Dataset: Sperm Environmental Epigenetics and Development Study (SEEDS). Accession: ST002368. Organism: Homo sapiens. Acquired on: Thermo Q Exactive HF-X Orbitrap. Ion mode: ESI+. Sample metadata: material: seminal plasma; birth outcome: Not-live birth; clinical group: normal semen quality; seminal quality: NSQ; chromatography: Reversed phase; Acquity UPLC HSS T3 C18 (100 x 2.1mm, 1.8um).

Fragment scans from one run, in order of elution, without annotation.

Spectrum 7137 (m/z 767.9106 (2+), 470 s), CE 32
peak_mz | Abund
1031.513 | 22
801.435 | 14
758.899 | 13
460.252 | 23
275.172 | 14
263.139 | 38
243.143 | 14
235.144 | 65
226.120 | 20
147.077 | 14
136.076 | 100
129.102 | 68
120.081 | 37
110.071 | 94

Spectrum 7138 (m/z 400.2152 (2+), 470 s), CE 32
peak_mz | Abund
764.388 | 28
430.173 | 69
391.211 | 26
382.206 | 96
373.694 | 31
373.200 | 37
364.684 | 30
299.200 | 33
249.098 | 100
221.102 | 92
176.082 | 30
136.076 | 74
110.071 | 91
84.045 | 40

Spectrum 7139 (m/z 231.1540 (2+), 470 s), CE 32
peak_mz | Abund
217.033 | 100
216.920 | 21
213.142 | 30
203.017 | 35
199.023 | 45
198.987 | 31
188.926 | 22
185.006 | 29
183.912 | 28
174.902 | 21
171.113 | 19
171.015 | 21
84.960 | 31
84.081 | 21

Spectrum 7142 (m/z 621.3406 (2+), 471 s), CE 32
peak_mz | Abund
621.340 | 100
595.343 | 6
548.273 | 7
419.225 | 6
240.135 | 10
234.110 | 8
186.124 | 10
147.077 | 9
130.050 | 8
129.102 | 62
120.081 | 8
110.071 | 13
102.055 | 7
86.097 | 12

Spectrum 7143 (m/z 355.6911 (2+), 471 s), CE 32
peak_mz | Abund
617.328 | 28
376.162 | 31
346.688 | 22
337.684 | 30
299.204 | 22
195.089 | 48
182.083 | 21
178.061 | 25
165.090 | 26
136.076 | 93
134.118 | 31
110.072 | 100
107.086 | 21
86.096 | 61

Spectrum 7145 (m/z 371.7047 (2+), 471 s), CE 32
peak_mz | Abund
371.706 | 34
336.859 | 33
335.217 | 45
318.221 | 31
317.213 | 58
305.187 | 36
299.203 | 71
282.693 | 38
209.078 | 43
195.137 | 40
163.646 | 32
163.040 | 100
159.118 | 30
100.937 | 38

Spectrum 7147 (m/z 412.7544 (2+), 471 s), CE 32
peak_mz | Abund
723.462 | 35
595.420 | 28
594.413 | 98
412.752 | 42
394.233 | 37
301.140 | 32
231.099 | 40
203.102 | 89
168.067 | 18
140.071 | 28
132.103 | 19
86.097 | 43
84.044 | 45
74.060 | 100

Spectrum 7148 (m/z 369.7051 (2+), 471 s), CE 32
peak_mz | Abund
430.203 | 50
369.708 | 26
360.699 | 43
351.695 | 48
290.148 | 17
282.074 | 22
228.595 | 51
207.592 | 26
175.118 | 100
147.117 | 24
121.102 | 23
112.087 | 25
107.086 | 17
70.065 | 30

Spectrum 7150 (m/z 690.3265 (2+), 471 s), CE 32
peak_mz | Abund
942.399 | 41
941.402 | 100
471.704 | 16
471.202 | 40
421.244 | 16
411.261 | 16
326.171 | 29
308.158 | 14
197.128 | 16
187.144 | 17
136.076 | 20
129.102 | 24
110.071 | 63
101.071 | 22

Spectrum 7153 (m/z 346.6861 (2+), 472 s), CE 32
peak_mz | Abund
461.304 | 10
329.177 | 26
311.166 | 12
287.147 | 46
203.130 | 81
185.117 | 29
139.112 | 38
136.076 | 24
121.102 | 21
110.071 | 25
85.028 | 100
84.044 | 11
74.060 | 14
60.081 | 17

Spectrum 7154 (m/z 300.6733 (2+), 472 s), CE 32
peak_mz | Abund
477.369 | 23
286.942 | 24
284.038 | 27
283.051 | 36
282.053 | 47
254.845 | 24
211.133 | 85
172.120 | 28
171.116 | 26
141.091 | 92
101.071 | 37
84.045 | 100
81.070 | 30
60.272 | 33

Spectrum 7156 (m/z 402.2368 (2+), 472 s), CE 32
peak_mz | Abund
529.303 | 7
511.289 | 8
444.287 | 18
426.273 | 9
402.237 | 100
302.779 | 6
195.086 | 8
147.114 | 8
130.087 | 9
129.103 | 31
110.072 | 14
84.081 | 51
84.044 | 5
72.628 | 5

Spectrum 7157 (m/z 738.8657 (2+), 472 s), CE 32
peak_mz | Abund
904.446 | 9
904.108 | 8
800.924 | 14
800.421 | 8
743.889 | 12
694.355 | 17
266.127 | 8
249.101 | 9
245.076 | 9
136.076 | 33
129.102 | 38
120.081 | 25
110.071 | 100
102.055 | 11

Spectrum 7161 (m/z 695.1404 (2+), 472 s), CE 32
peak_mz | Abund
846.118 | 17
845.790 | 20
845.438 | 22
845.112 | 23
686.341 | 24
266.126 | 17
229.118 | 15
201.124 | 48
136.076 | 78
132.103 | 18
129.102 | 89
120.081 | 16
110.071 | 100
101.071 | 28

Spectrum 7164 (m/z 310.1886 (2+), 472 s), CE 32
peak_mz | Abund
302.795 | 27
301.684 | 24
301.181 | 30
296.916 | 37
287.689 | 37
287.186 | 100
278.679 | 29
278.180 | 60
264.181 | 34
263.904 | 27
255.176 | 23
169.062 | 35
160.056 | 30
110.072 | 54

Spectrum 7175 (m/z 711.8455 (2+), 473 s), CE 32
peak_mz | Abund
711.851 | 16
706.344 | 16
703.849 | 15
694.347 | 18
244.130 | 16
226.118 | 21
201.124 | 23
185.165 | 20
136.076 | 56
129.103 | 92
120.081 | 43
110.071 | 100
102.055 | 21
101.071 | 22

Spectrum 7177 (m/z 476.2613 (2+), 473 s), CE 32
peak_mz | Abund
752.399 | 8
751.400 | 30
476.257 | 11
432.234 | 6
363.165 | 7
276.150 | 6
207.114 | 12
201.125 | 19
173.129 | 100
129.103 | 7
120.081 | 5
101.071 | 14
86.097 | 27
84.045 | 7

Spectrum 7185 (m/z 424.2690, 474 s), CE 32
peak_mz | Abund
406.261 | 38
352.130 | 100
334.126 | 30
332.093 | 27
308.187 | 59
262.178 | 34
101.109 | 23
81.070 | 30
79.972 | 23

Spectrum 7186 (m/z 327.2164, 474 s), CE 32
peak_mz | Abund
313.205 | 43
313.103 | 36
302.809 | 39
174.995 | 41
122.107 | 39
120.081 | 41
110.071 | 43
107.087 | 32
98.984 | 100
84.960 | 30

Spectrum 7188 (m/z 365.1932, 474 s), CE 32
peak_mz | Abund
365.194 | 100
347.182 | 3
110.071 | 1

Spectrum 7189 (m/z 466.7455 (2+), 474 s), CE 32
peak_mz | Abund
702.394 | 66
516.238 | 25
394.210 | 49
351.192 | 49
287.141 | 26
231.098 | 54
203.103 | 100
159.093 | 93
140.071 | 36
130.066 | 29
118.086 | 59
84.044 | 29
74.060 | 72
72.081 | 49

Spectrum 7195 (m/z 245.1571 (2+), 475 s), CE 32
peak_mz | Abund
236.151 | 12
231.032 | 15
220.884 | 9
218.867 | 7
217.954 | 12
217.133 | 18
213.959 | 9
199.147 | 8
183.913 | 22
154.074 | 19
120.081 | 100
113.035 | 13
98.061 | 12
70.065 | 77

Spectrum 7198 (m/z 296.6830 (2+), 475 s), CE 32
peak_mz | Abund
299.140 | 3
299.062 | 100
287.678 | 6
283.030 | 21
281.051 | 21
278.673 | 5
266.999 | 4
265.020 | 6
264.676 | 4
255.669 | 5
241.673 | 9
130.050 | 4
84.081 | 4
84.045 | 6

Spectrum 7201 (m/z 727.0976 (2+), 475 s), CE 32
peak_mz | Abund
727.108 | 47
723.351 | 20
723.096 | 20
722.852 | 15
722.597 | 19
718.838 | 17
233.165 | 13
201.123 | 24
136.075 | 43
130.050 | 13
129.103 | 86
120.081 | 57
110.072 | 100
101.071 | 17

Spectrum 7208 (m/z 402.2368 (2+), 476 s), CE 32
peak_mz | Abund
511.285 | 6
444.283 | 19
427.271 | 5
426.276 | 10
402.238 | 100
326.872 | 5
240.133 | 5
163.507 | 5
147.112 | 12
130.085 | 9
129.103 | 31
110.071 | 19
84.081 | 52
84.044 | 4

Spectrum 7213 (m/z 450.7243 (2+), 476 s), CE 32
peak_mz | Abund
617.325 | 41
518.262 | 38
432.277 | 26
403.231 | 56
398.693 | 21
335.206 | 13
334.201 | 100
316.191 | 26
274.188 | 20
256.127 | 32
212.141 | 12
187.108 | 14
81.070 | 16
72.081 | 78

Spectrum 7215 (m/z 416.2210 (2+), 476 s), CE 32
peak_mz | Abund
696.346 | 20
510.267 | 29
482.270 | 17
397.182 | 38
348.675 | 15
334.680 | 44
187.087 | 19
159.092 | 100
130.066 | 30
118.086 | 64
112.087 | 17
86.096 | 19
84.045 | 16
72.081 | 72

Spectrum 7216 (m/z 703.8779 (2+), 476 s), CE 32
peak_mz | Abund
1144.624 | 25
903.483 | 30
857.457 | 26
857.118 | 59
856.781 | 41
462.297 | 24
332.193 | 24
263.139 | 54
235.144 | 93
201.123 | 53
136.076 | 100
129.102 | 41
110.071 | 48
101.071 | 28

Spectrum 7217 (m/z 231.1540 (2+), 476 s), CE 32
peak_mz | Abund
222.651 | 30
222.149 | 100
217.034 | 90
213.142 | 70
203.019 | 43
199.025 | 39
198.986 | 30
193.129 | 42
183.916 | 26
174.900 | 22
131.085 | 23
105.034 | 31
84.960 | 25
84.081 | 90

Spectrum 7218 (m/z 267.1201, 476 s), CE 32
peak_mz | Abund
209.077 | 46
193.083 | 100
120.081 | 80
84.959 | 45
81.070 | 47

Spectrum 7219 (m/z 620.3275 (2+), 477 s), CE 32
peak_mz | Abund
914.465 | 14
886.479 | 8
815.396 | 8
620.328 | 100
526.772 | 6
526.269 | 11
326.183 | 12
195.086 | 10
159.092 | 6
136.075 | 9
129.102 | 12
120.081 | 14
110.071 | 92
86.096 | 24

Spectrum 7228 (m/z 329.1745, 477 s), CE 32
peak_mz | Abund
319.687 | 21
311.157 | 26
306.187 | 19
305.686 | 100
301.086 | 76
296.680 | 33
283.076 | 20
282.687 | 47
110.072 | 31
98.985 | 67

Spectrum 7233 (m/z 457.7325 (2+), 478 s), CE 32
peak_mz | Abund
632.344 | 16
631.342 | 70
532.273 | 52
405.704 | 17
403.229 | 35
287.135 | 15
284.124 | 13
256.129 | 35
251.138 | 13
239.102 | 13
212.141 | 15
201.124 | 15
152.070 | 12
72.081 | 100

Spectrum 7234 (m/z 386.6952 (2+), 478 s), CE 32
peak_mz | Abund
367.162 | 13
337.659 | 12
298.140 | 30
254.146 | 14
248.112 | 14
243.133 | 27
241.119 | 22
213.123 | 15
197.129 | 47
132.102 | 49
129.067 | 15
101.071 | 40
86.096 | 93
84.044 | 100

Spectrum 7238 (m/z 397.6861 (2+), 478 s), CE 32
peak_mz | Abund
637.302 | 13
611.288 | 10
554.259 | 17
375.691 | 26
367.175 | 11
319.152 | 18
213.124 | 12
197.129 | 14
156.102 | 22
132.103 | 17
112.113 | 11
101.072 | 9
86.097 | 100
84.044 | 22

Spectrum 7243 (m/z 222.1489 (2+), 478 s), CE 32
peak_mz | Abund
402.274 | 2
371.236 | 2
227.022 | 10
225.043 | 100
224.991 | 3
222.152 | 5
213.144 | 4
209.012 | 3
207.033 | 7
179.113 | 2
161.963 | 2
84.081 | 5
84.044 | 2
55.055 | 2

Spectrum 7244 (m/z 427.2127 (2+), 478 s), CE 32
peak_mz | Abund
409.198 | 100
365.158 | 50
347.152 | 32
302.820 | 33
302.748 | 39
297.817 | 30
211.940 | 29
184.140 | 33
110.071 | 55
89.381 | 28
86.096 | 32

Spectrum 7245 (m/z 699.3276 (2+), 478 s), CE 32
peak_mz | Abund
917.448 | 32
851.792 | 31
851.455 | 69
851.114 | 74
808.434 | 28
677.830 | 43
677.331 | 78
460.282 | 36
233.165 | 31
213.098 | 30
201.124 | 48
120.081 | 45
110.071 | 100
101.071 | 28

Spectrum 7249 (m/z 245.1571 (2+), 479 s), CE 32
peak_mz | Abund
260.200 | 16
236.654 | 29
236.152 | 100
227.146 | 23
207.133 | 15
194.122 | 19
183.913 | 30
175.118 | 19
120.081 | 30
114.103 | 28
113.035 | 17
112.087 | 15
81.070 | 22
70.065 | 46

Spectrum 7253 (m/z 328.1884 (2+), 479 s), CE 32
peak_mz | Abund
328.192 | 100
319.183 | 16
305.688 | 22
305.186 | 67
296.680 | 15
296.180 | 30
282.685 | 8
282.183 | 23
273.678 | 14
273.178 | 37
264.172 | 8
255.168 | 5
125.096 | 8
110.071 | 18

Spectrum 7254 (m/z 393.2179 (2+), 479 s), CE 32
peak_mz | Abund
459.220 | 78
384.216 | 56
375.708 | 36
375.209 | 80
366.200 | 18
311.088 | 19
304.163 | 30
286.149 | 18
259.084 | 43
257.111 | 18
243.103 | 86
225.092 | 35
175.119 | 100
93.070 | 21

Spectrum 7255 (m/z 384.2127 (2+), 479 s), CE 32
peak_mz | Abund
459.218 | 57
384.215 | 69
375.705 | 18
375.206 | 77
366.204 | 18
311.087 | 28
304.160 | 28
286.151 | 22
243.103 | 66
234.099 | 17
225.092 | 33
175.119 | 100
116.071 | 17
70.065 | 17

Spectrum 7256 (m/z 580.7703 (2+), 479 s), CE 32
peak_mz | Abund
851.424 | 10
850.426 | 25
822.417 | 11
641.282 | 9
640.280 | 44
526.236 | 9
411.712 | 12
369.168 | 12
267.134 | 19
249.124 | 10
129.102 | 12
121.085 | 9
120.081 | 100
86.097 | 16

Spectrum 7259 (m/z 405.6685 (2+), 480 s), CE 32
peak_mz | Abund
384.176 | 20
383.673 | 100
334.242 | 13
327.635 | 21
327.132 | 82
318.617 | 13
318.128 | 11
304.625 | 16
302.777 | 10
270.589 | 17
261.588 | 10
240.096 | 11
120.081 | 18
86.096 | 28

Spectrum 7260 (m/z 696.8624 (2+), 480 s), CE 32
peak_mz | Abund
915.931 | 15
837.441 | 18
837.103 | 36
836.763 | 23
804.087 | 28
803.744 | 34
376.187 | 17
277.118 | 61
249.124 | 100
162.092 | 20
136.077 | 18
129.102 | 20
110.071 | 41
101.071 | 15

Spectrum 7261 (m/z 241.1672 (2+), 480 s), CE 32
peak_mz | Abund
302.788 | 11
243.018 | 18
229.917 | 13
229.002 | 36
227.939 | 30
227.023 | 24
210.988 | 10
208.989 | 16
201.922 | 26
196.919 | 9
183.912 | 100
105.033 | 83
83.086 | 9
60.273 | 8

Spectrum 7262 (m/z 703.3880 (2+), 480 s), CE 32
peak_mz | Abund
856.788 | 19
856.445 | 26
856.103 | 11
819.449 | 10
814.101 | 9
813.781 | 9
237.127 | 9
201.124 | 35
156.077 | 11
132.102 | 10
129.103 | 31
120.081 | 18
110.072 | 100
101.071 | 15

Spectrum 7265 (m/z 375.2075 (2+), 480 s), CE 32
peak_mz | Abund
366.201 | 100
175.119 | 98
130.719 | 30
116.071 | 48
112.087 | 53
86.096 | 55
86.031 | 37
85.028 | 93
70.066 | 68

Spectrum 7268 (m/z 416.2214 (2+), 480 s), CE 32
peak_mz | Abund
828.552 | 76
333.184 | 65
151.795 | 59
118.087 | 100
91.537 | 56
74.492 | 54
72.081 | 87

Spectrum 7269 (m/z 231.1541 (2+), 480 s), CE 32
peak_mz | Abund
222.651 | 26
222.149 | 100
217.079 | 23
217.032 | 28
213.144 | 75
200.153 | 13
199.066 | 14
192.121 | 17
166.106 | 14
131.085 | 15
109.066 | 20
84.960 | 23
84.081 | 77
81.070 | 20

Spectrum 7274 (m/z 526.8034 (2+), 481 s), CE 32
peak_mz | Abund
526.802 | 100
522.510 | 23
522.264 | 24
522.024 | 19
518.300 | 35
517.800 | 82
509.319 | 17
461.264 | 21
201.124 | 17
175.119 | 17
129.102 | 12
110.071 | 68
86.097 | 19
84.045 | 22

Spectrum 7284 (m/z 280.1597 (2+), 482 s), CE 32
peak_mz | Abund
318.856 | 20
302.824 | 31
299.060 | 100
271.155 | 46
265.947 | 22
221.022 | 53
150.028 | 27
149.023 | 24
104.107 | 52
84.961 | 28
63.959 | 18
63.058 | 19
60.801 | 20
60.045 | 23

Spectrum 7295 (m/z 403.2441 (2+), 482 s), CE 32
peak_mz | Abund
641.372 | 5
531.321 | 6
447.304 | 4
446.302 | 23
428.289 | 10
403.247 | 100
394.231 | 4
376.718 | 4
147.113 | 6
130.086 | 9
129.103 | 23
110.071 | 10
84.081 | 45
84.044 | 5

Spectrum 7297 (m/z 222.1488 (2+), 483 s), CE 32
peak_mz | Abund
227.022 | 11
225.083 | 2
225.043 | 100
224.992 | 3
222.152 | 4
213.645 | 2
213.145 | 7
209.012 | 3
207.971 | 2
207.032 | 6
171.115 | 2
166.103 | 2
84.081 | 6
81.070 | 2

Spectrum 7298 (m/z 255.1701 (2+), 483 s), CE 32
peak_mz | Abund
337.257 | 45
278.213 | 39
241.038 | 53
240.935 | 100
237.161 | 40
227.020 | 37
225.044 | 37
223.062 | 33
129.091 | 35
114.103 | 83
111.080 | 36
93.070 | 33
85.028 | 41
84.960 | 31

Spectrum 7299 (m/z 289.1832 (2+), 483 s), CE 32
peak_mz | Abund
261.102 | 23
243.091 | 46
242.929 | 8
232.651 | 7
231.140 | 6
227.656 | 16
219.149 | 6
219.091 | 22
218.652 | 21
210.139 | 12
201.080 | 100
183.069 | 23
98.976 | 7
87.056 | 8

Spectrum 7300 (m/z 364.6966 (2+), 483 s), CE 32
peak_mz | Abund
347.184 | 60
336.928 | 98
218.867 | 61
195.087 | 97
179.276 | 27
177.523 | 29
167.093 | 37
137.194 | 31
136.076 | 72
128.402 | 34
110.071 | 100
78.816 | 27
62.137 | 29
61.253 | 27

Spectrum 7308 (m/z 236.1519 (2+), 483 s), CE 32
peak_mz | Abund
236.154 | 96
227.146 | 26
223.063 | 100
222.977 | 31
221.980 | 20
207.072 | 21
194.124 | 25
180.108 | 18
175.120 | 15
172.618 | 20
145.087 | 18
114.103 | 28
87.080 | 16
81.070 | 16

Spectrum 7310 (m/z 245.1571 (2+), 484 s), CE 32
peak_mz | Abund
260.201 | 19
236.652 | 23
236.152 | 100
227.146 | 18
214.158 | 14
207.129 | 11
194.123 | 22
183.912 | 12
175.119 | 17
114.103 | 33
112.087 | 13
87.079 | 14
81.070 | 27
70.065 | 26

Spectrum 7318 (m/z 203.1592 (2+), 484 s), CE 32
peak_mz | Abund
370.274 | 6
194.655 | 16
194.154 | 67
189.112 | 5
188.999 | 19
185.151 | 10
180.158 | 6
170.991 | 6
137.102 | 26
129.139 | 100
112.112 | 51
84.960 | 14
72.080 | 11
55.055 | 6

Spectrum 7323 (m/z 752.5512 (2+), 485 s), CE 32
peak_mz | Abund
933.439 | 12
908.976 | 12
852.428 | 9
800.933 | 8
800.426 | 10
744.384 | 12
743.884 | 14
694.857 | 9
245.078 | 9
235.144 | 9
136.076 | 48
129.102 | 39
120.081 | 17
110.071 | 100

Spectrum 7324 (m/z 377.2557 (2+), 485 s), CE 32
peak_mz | Abund
403.290 | 59
368.248 | 41
359.093 | 86
350.231 | 41
341.082 | 42
315.102 | 39
279.067 | 52
278.054 | 48
277.051 | 50
261.058 | 58
260.045 | 69
156.078 | 44
81.070 | 100
72.937 | 71

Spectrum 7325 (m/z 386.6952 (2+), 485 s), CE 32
peak_mz | Abund
484.219 | 10
368.152 | 13
356.160 | 7
338.148 | 9
228.097 | 6
227.115 | 7
157.062 | 7
141.067 | 17
132.102 | 46
129.066 | 5
113.071 | 8
101.071 | 12
86.096 | 100
84.045 | 31

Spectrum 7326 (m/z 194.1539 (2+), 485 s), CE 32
peak_mz | Abund
194.155 | 60
185.150 | 15
165.976 | 26
161.982 | 14
147.966 | 100
137.102 | 18
135.044 | 17
134.959 | 22
121.951 | 13
115.940 | 13
105.955 | 11
103.940 | 49
88.952 | 11
84.960 | 38

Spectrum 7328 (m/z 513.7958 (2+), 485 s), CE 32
peak_mz | Abund
545.330 | 6
513.796 | 100
398.196 | 13
315.166 | 10
240.134 | 12
204.134 | 26
197.129 | 13
147.113 | 8
130.086 | 10
129.102 | 54
102.055 | 12
86.096 | 8
84.081 | 33
84.045 | 7

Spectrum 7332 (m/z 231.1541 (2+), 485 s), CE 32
peak_mz | Abund
302.769 | 21
217.076 | 33
217.033 | 100
203.018 | 34
199.946 | 17
199.022 | 33
198.985 | 29
188.925 | 22
183.912 | 32
173.133 | 21
171.013 | 21
170.914 | 19
153.065 | 68
84.960 | 50

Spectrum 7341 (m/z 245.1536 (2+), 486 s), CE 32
peak_mz | Abund
260.203 | 20
236.653 | 26
236.152 | 100
227.147 | 27
214.160 | 13
194.123 | 18
183.911 | 22
175.119 | 16
145.064 | 13
120.081 | 15
114.103 | 26
87.079 | 14
81.070 | 25
70.065 | 31

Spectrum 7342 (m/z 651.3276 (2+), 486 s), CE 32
peak_mz | Abund
991.533 | 57
863.459 | 40
792.428 | 77
651.336 | 56
560.787 | 38
480.295 | 62
367.210 | 63
293.113 | 100
182.081 | 84
165.055 | 38
136.076 | 83
129.102 | 47
110.071 | 82
101.071 | 43

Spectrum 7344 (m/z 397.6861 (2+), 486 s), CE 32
peak_mz | Abund
379.122 | 10
204.135 | 12
179.348 | 8
174.990 | 10
165.101 | 13
132.102 | 14
129.102 | 37
125.420 | 7
120.081 | 100
102.055 | 10
86.097 | 67
84.081 | 18
84.044 | 14
72.081 | 9

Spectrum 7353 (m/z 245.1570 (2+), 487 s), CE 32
peak_mz | Abund
260.200 | 20
236.653 | 22
236.152 | 100
227.146 | 25
217.954 | 15
214.158 | 11
194.124 | 19
183.913 | 27
175.119 | 16
120.081 | 24
114.103 | 28
113.035 | 15
81.070 | 29
70.065 | 38

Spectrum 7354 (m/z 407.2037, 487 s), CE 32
peak_mz | Abund
407.204 | 100
389.192 | 6

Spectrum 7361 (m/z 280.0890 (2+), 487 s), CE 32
peak_mz | Abund
448.141 | 9
356.090 | 7
350.138 | 6
289.093 | 8
286.060 | 15
280.089 | 100
247.108 | 21
224.573 | 14
221.019 | 6
206.070 | 16
136.076 | 33
107.049 | 9
86.096 | 20
84.044 | 41

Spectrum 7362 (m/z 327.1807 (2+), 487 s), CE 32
peak_mz | Abund
327.182 | 100
318.175 | 17
304.677 | 21
304.178 | 72
295.671 | 14
295.173 | 42
281.175 | 16
272.668 | 12
272.170 | 27
263.166 | 7
131.050 | 7
110.071 | 21
103.054 | 7
98.985 | 7

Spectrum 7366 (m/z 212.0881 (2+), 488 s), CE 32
peak_mz | Abund
203.083 | 86
195.075 | 100
194.076 | 90
190.093 | 39
185.072 | 30
181.089 | 77
177.994 | 51
172.082 | 46
167.073 | 50
166.086 | 30
163.978 | 37
159.982 | 56
145.967 | 71
127.956 | 42

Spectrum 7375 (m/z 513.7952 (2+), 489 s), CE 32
peak_mz | Abund
496.271 | 41
468.275 | 44
398.197 | 100
352.190 | 17
350.233 | 17
272.128 | 41
234.150 | 14
136.076 | 11
129.102 | 11
121.065 | 11
110.071 | 12
108.081 | 33
107.049 | 12
81.070 | 20

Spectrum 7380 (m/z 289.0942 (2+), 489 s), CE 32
peak_mz | Abund
280.589 | 29
280.155 | 43
280.089 | 89
271.169 | 100
262.633 | 55
242.930 | 30
231.140 | 28
227.657 | 26
202.121 | 41
169.101 | 29
145.101 | 26
129.070 | 31
84.045 | 31
81.070 | 35

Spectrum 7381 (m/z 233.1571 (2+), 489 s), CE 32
peak_mz | Abund
224.154 | 16
220.997 | 12
219.024 | 59
205.010 | 24
201.046 | 100
189.017 | 14
175.121 | 12
173.048 | 68
167.100 | 21
155.038 | 25
153.103 | 57
131.086 | 15
99.081 | 11
84.960 | 18

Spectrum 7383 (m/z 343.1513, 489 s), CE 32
peak_mz | Abund
343.152 | 100
297.875 | 1
231.150 | 1
90.979 | 1
86.095 | 1
65.896 | 1

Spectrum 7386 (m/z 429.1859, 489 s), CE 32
peak_mz | Abund
429.182 | 67
411.176 | 100
393.162 | 16
358.240 | 9

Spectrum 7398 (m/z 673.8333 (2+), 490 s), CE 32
peak_mz | Abund
765.387 | 33
666.321 | 62
582.277 | 53
503.250 | 21
469.193 | 100
441.199 | 31
389.213 | 18
356.109 | 53
243.142 | 23
227.066 | 24
226.120 | 20
136.076 | 33
129.102 | 44
102.055 | 22

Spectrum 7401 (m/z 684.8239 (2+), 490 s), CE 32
peak_mz | Abund
1108.518 | 4
900.460 | 7
787.369 | 11
688.302 | 9
684.827 | 100
676.309 | 5
469.193 | 9
356.108 | 8
227.066 | 5
147.078 | 4
136.076 | 4
130.050 | 5
110.072 | 8
102.055 | 7

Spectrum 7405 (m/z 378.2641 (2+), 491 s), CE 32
peak_mz | Abund
403.287 | 37
378.262 | 100
216.102 | 49
120.081 | 82
116.071 | 90
99.080 | 46
81.070 | 85

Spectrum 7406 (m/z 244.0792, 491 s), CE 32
peak_mz | Abund
244.077 | 100
229.928 | 13
226.067 | 12
215.950 | 7
199.927 | 8
185.910 | 22
181.916 | 17
170.056 | 9
84.959 | 7

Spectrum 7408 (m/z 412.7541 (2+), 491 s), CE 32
peak_mz | Abund
595.394 | 23
594.412 | 50
330.697 | 26
305.755 | 23
301.141 | 100
263.087 | 22
231.099 | 36
203.101 | 55
171.007 | 29
110.071 | 30
86.097 | 41
84.045 | 34
74.060 | 67
61.991 | 20

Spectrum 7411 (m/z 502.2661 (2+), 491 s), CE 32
peak_mz | Abund
583.892 | 14
502.261 | 97
458.254 | 39
455.897 | 15
392.504 | 13
375.793 | 14
372.876 | 13
342.167 | 49
309.621 | 14
200.155 | 14
152.057 | 100
110.071 | 21
100.945 | 14
86.097 | 18

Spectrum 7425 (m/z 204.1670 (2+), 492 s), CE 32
peak_mz | Abund
195.162 | 62
190.996 | 53
189.973 | 22
186.157 | 23
181.666 | 30
181.164 | 100
175.961 | 14
158.118 | 14
138.055 | 14
130.142 | 19
126.055 | 65
124.112 | 26
85.028 | 16
84.045 | 18

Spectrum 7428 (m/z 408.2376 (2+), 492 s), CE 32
peak_mz | Abund
571.284 | 6
391.303 | 36
390.304 | 19
337.256 | 63
336.253 | 56
319.246 | 5
245.185 | 6
171.113 | 6
132.102 | 27
129.066 | 7
101.071 | 12
86.096 | 100
84.044 | 22
72.081 | 23

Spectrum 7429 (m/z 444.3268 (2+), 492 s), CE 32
peak_mz | Abund
435.823 | 36
435.321 | 100
430.137 | 8
426.817 | 16
426.436 | 8
426.315 | 23
417.808 | 11
412.120 | 9
409.316 | 9
408.802 | 10
129.138 | 10
112.112 | 28
84.081 | 14
72.081 | 9

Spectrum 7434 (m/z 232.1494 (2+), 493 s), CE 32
peak_mz | Abund
223.154 | 25
219.027 | 29
217.954 | 46
214.151 | 49
205.011 | 18
201.923 | 34
201.043 | 32
199.945 | 33
183.912 | 100
174.125 | 22
173.049 | 19
152.095 | 20
143.070 | 50
85.028 | 48

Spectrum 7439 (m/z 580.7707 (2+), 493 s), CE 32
peak_mz | Abund
851.422 | 10
850.420 | 32
822.421 | 13
684.271 | 13
641.280 | 11
640.281 | 55
549.774 | 10
526.235 | 9
411.714 | 15
369.169 | 17
320.644 | 9
267.134 | 25
249.124 | 13
120.081 | 100

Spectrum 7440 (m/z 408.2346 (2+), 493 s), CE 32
peak_mz | Abund
571.285 | 9
443.220 | 5
391.302 | 7
337.257 | 12
336.254 | 9
286.146 | 6
245.185 | 6
240.099 | 5
171.112 | 6
132.102 | 32
129.065 | 6
101.071 | 12
86.096 | 100
84.044 | 21
